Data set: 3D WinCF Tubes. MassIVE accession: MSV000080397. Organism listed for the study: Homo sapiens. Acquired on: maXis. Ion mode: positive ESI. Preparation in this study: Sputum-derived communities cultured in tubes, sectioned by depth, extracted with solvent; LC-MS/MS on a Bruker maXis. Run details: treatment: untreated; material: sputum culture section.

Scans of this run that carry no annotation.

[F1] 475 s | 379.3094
379.311(1.00) 182.084(0.31) 359.340(0.26) 83.083(0.15) 315.188(0.13) 182.109(0.12) 259.077(0.11) 124.996(0.11) 343.210(0.11) 150.113(0.10) 101.073(0.10) 169.071(0.10) 264.299(0.10) 123.112(0.09) 184.068(0.09) 135.079(0.09) 223.118(0.09) 322.318(0.09) 154.128(0.09) 195.090(0.09) 363.176(0.09) 196.099(0.08) 232.051(0.08) 235.977(0.08) 166.061(0.07) 264.228(0.07) 241.979(0.07) 183.980(0.06) 286.129(0.06) 377.358(0.06) 205.236(0.06) 360.348(0.06) 297.141(0.06) 361.329(0.06) 126.885(0.05) 136.116(0.05)

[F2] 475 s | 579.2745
579.274(1.00) 561.263(0.13) 185.076(0.10) 195.001(0.09) 225.094(0.08) 343.219(0.08) 577.440(0.08) 198.977(0.08) 115.086(0.08) 137.073(0.08) 177.121(0.08) 437.184(0.07) 226.011(0.07) 419.295(0.07) 121.064(0.07) 211.150(0.07) 576.551(0.07) 282.145(0.06) 290.118(0.06) 359.299(0.06) 176.075(0.06) 201.997(0.06) 404.277(0.06) 282.058(0.06) 140.997(0.06) 293.215(0.06) 445.202(0.06) 499.151(0.06) 96.049(0.06) 301.147(0.06) 563.259(0.06) 577.404(0.06) 311.227(0.05) 333.872(0.05) 247.217(0.05) 423.248(0.05)

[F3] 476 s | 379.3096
379.310(1.00) 182.081(0.29) 96.076(0.21) 184.072(0.19) 278.716(0.13) 205.191(0.12) 129.006(0.11) 137.102(0.11) 196.096(0.11) 195.093(0.11) 265.104(0.11) 133.097(0.10) 145.046(0.10) 183.084(0.09) 225.008(0.09) 359.301(0.09) 229.123(0.09) 365.323(0.09) 206.054(0.09) 158.070(0.08) 193.157(0.08) 278.106(0.08) 149.105(0.08) 343.213(0.08) 105.067(0.08) 156.835(0.08) 265.268(0.08) 287.179(0.08) 100.074(0.08) 172.075(0.08) 264.266(0.08) 110.100(0.07) 359.329(0.07) 180.080(0.07) 181.082(0.07) 169.071(0.07)

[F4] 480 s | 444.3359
444.338(1.00) 87.099(0.62) 149.137(0.58) 151.027(0.50) 185.120(0.48) 136.915(0.47) 313.204(0.46) 247.123(0.43) 265.117(0.43) 357.234(0.43) 172.015(0.40) 145.098(0.38) 179.968(0.38) 223.213(0.38) 371.983(0.36) 237.182(0.35) 316.959(0.35) 142.975(0.34) 302.241(0.32) 315.082(0.31) 316.131(0.31) 316.340(0.31) 240.105(0.29) 413.321(0.28) 121.095(0.27) 162.943(0.26) 345.124(0.26) 240.195(0.25) 419.250(0.24) 273.077(0.24) 357.264(0.23) 374.141(0.23) 406.090(0.20)

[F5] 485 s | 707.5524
354.279(1.00) 184.074(0.60) 355.286(0.28) 693.489(0.22) 201.103(0.17) 108.040(0.17) 565.555(0.16) 201.165(0.15) 376.248(0.14) 424.231(0.14) 259.196(0.14) 185.077(0.14) 137.134(0.13) 356.288(0.13) 146.094(0.13) 243.019(0.13) 265.254(0.12) 101.109(0.11) 517.391(0.11) 130.083(0.11) 160.070(0.11) 311.911(0.11) 691.596(0.11) 159.081(0.11) 563.537(0.11) 253.283(0.10) 377.262(0.10) 604.563(0.10) 705.344(0.10) 186.092(0.10) 102.886(0.10) 287.082(0.10) 166.087(0.10) 366.712(0.10) 687.561(0.10) 355.340(0.09)

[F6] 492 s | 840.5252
184.072(1.00) 782.559(0.26) 577.516(0.22) 599.503(0.17) 837.663(0.14) 780.587(0.14) 780.575(0.13) 229.139(0.12) 186.013(0.11) 578.537(0.11) 49.036(0.11) 191.996(0.10) 185.082(0.10) 605.556(0.10) 699.559(0.09) 778.590(0.09) 184.010(0.09) 465.347(0.09) 216.125(0.09) 341.301(0.09) 656.589(0.09) 187.110(0.09) 219.069(0.08) 723.670(0.08) 285.965(0.08) 479.196(0.08) 761.587(0.08) 146.984(0.08) 836.681(0.08) 184.099(0.08) 445.919(0.08) 769.601(0.08) 703.656(0.07) 723.476(0.07) 504.343(0.07) 655.577(0.07)

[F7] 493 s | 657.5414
115.083(1.00) 323.268(0.52) 341.279(0.52) 116.068(0.30) 655.518(0.25) 324.252(0.24) 657.551(0.23) 639.530(0.21) 640.535(0.20) 418.474(0.19) 351.299(0.18) 333.287(0.18) 121.139(0.17) 643.450(0.17) 96.043(0.16) 369.293(0.16) 654.518(0.16) 408.393(0.15) 616.538(0.15) 116.089(0.14) 190.114(0.14) 191.993(0.14) 352.289(0.14) 449.225(0.14) 353.280(0.14) 283.155(0.13) 114.056(0.13) 113.069(0.13) 370.318(0.13) 654.443(0.13) 260.166(0.13) 204.091(0.13) 305.254(0.13) 315.354(0.12) 393.775(0.12) 402.330(0.12)

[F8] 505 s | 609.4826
115.085(1.00) 322.232(0.33) 609.487(0.31) 341.281(0.25) 323.267(0.25) 159.075(0.22) 353.266(0.22) 321.255(0.19) 338.245(0.19) 357.064(0.18) 546.407(0.18) 299.197(0.17) 121.099(0.17) 255.159(0.17) 282.146(0.17) 324.244(0.16) 342.272(0.16) 179.990(0.15) 323.233(0.15) 340.259(0.15) 367.187(0.15) 278.245(0.15) 116.065(0.15) 319.248(0.14) 133.094(0.14) 235.202(0.14) 607.141(0.14) 337.251(0.14) 291.229(0.13) 322.279(0.13) 137.066(0.13) 398.880(0.13) 324.274(0.13) 275.230(0.12) 289.191(0.12) 86.901(0.12)

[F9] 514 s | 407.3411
407.341(1.00) 184.073(0.17) 264.265(0.11) 107.079(0.04) 281.091(0.03) 82.059(0.03) 118.084(0.03) 133.079(0.03) 211.203(0.03) 182.162(0.03) 195.120(0.03) 297.196(0.03) 227.208(0.03) 272.260(0.03) 60.053(0.03) 337.211(0.03) 341.885(0.03) 282.132(0.03) 283.135(0.03) 344.083(0.03) 320.789(0.03) 359.303(0.03) 197.228(0.03) 207.175(0.02) 124.998(0.02) 217.195(0.02) 244.040(0.02) 255.843(0.02) 262.248(0.02) 330.210(0.02) 185.076(0.02) 346.310(0.02) 405.299(0.02) 164.163(0.02) 389.181(0.02) 266.276(0.02)

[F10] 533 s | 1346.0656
760.580(1.00) 761.581(0.64) 762.590(0.44) 782.570(0.38) 759.651(0.30) 734.570(0.26) 734.635(0.22) 810.593(0.17) 646.473(0.17) 763.586(0.15) 1213.414(0.15) 184.072(0.14) 204.079(0.14) 366.137(0.14) 758.632(0.13) 742.642(0.13) 760.038(0.13) 611.501(0.13) 768.549(0.13) 619.448(0.13) 894.626(0.12) 732.610(0.11) 734.711(0.11) 367.145(0.11) 629.537(0.11) 751.515(0.11) 759.689(0.11) 718.588(0.11) 813.663(0.11) 736.558(0.10) 811.634(0.10) 614.510(0.10) 769.550(0.10) 850.711(0.10) 585.516(0.10) 607.479(0.10)

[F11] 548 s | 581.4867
115.084(1.00) 327.267(0.28) 313.249(0.27) 296.218(0.26) 116.066(0.24) 295.235(0.21) 185.079(0.16) 397.365(0.15) 309.252(0.15) 184.071(0.13) 253.223(0.13) 581.495(0.12) 277.227(0.12) 545.343(0.11) 135.116(0.10) 97.078(0.10) 310.204(0.10) 78.063(0.09) 166.066(0.09) 95.042(0.09) 159.078(0.09) 229.142(0.09) 454.222(0.09) 437.347(0.09) 83.083(0.09) 124.994(0.09) 573.449(0.09) 578.544(0.09) 177.105(0.08) 115.836(0.08) 133.093(0.08) 181.154(0.08) 288.198(0.08) 163.146(0.08) 310.241(0.08) 331.237(0.08)

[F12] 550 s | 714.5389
577.518(1.00) 184.071(0.49) 265.261(0.15) 578.523(0.15) 576.508(0.14) 119.082(0.14) 339.286(0.13) 655.469(0.13) 575.494(0.12) 313.283(0.10) 617.589(0.10) 340.332(0.10) 185.076(0.10) 181.080(0.10) 141.061(0.09) 177.124(0.09) 95.081(0.09) 239.237(0.09) 155.010(0.09) 337.295(0.09) 147.124(0.09) 405.201(0.09) 111.115(0.08) 145.844(0.08) 245.230(0.08) 284.186(0.08) 378.286(0.08) 125.138(0.08) 183.937(0.08) 219.198(0.08) 656.477(0.08) 135.109(0.08) 247.235(0.08) 49.940(0.08) 341.294(0.08) 576.608(0.08)
